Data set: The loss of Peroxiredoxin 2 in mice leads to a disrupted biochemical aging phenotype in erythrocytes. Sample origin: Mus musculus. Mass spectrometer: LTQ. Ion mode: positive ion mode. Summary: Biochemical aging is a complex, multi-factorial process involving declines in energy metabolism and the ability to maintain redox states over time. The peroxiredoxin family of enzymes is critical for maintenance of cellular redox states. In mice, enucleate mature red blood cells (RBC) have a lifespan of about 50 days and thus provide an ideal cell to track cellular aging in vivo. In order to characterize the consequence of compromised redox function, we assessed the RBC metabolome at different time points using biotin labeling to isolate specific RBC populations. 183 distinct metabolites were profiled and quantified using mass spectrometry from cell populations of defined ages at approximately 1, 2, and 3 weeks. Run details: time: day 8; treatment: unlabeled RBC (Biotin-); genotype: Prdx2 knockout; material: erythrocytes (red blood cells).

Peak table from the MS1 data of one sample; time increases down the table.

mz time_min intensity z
312.2 2.23 1.4e4 -
309.1 2.23 1.3e4 -
390.0 2.23 1.1e4 -
365.9 2.23 1.1e4 -
208.1 2.23 7.0e4 -
383.4 2.23 1.1e4 -
304.0 2.25 1.7e4 -
117.1 2.25 2.2e4 -
235.1 2.26 1.8e4 -
261.1 2.26 1.3e4 -
120.1 2.26 1.1e4 -
255.4 2.27 3.0e4 -
275.1 2.27 4.5e4 1
284.1 2.27 2.8e4 -
253.1 2.27 1.7e4 -
164.0 2.28 5.6e4 -
289.2 2.28 1.8e4 -
283.3 2.28 1.6e4 -
244.0 2.30 3.6e4 -
223.0 2.30 4.1e4 -
245.1 2.30 2.7e4 -
148.2 2.31 2.9e4 -
411.7 2.32 2.4e4 -
239.2 2.32 2.3e4 -
445.0 2.34 5.1e4 1
300.1 2.34 3.1e4 -
246.1 2.34 2.7e4 -
301.0 2.34 1.2e4 -
409.3 2.37 1.2e4 -
446.1 2.38 1.6e4 -
394.4 2.38 4.5e4 -
121.1 2.40 5.9e4 -
194.1 2.40 3.3e4 -
224.0 2.40 3.1e4 -
328.1 2.40 1.4e4 -
329.9 2.41 2.8e4 -
133.1 2.41 2.7e4 -
385.9 2.43 1.8e4 1
385.7 2.43 2.1e4 1
445.1 2.45 5.2e4 -
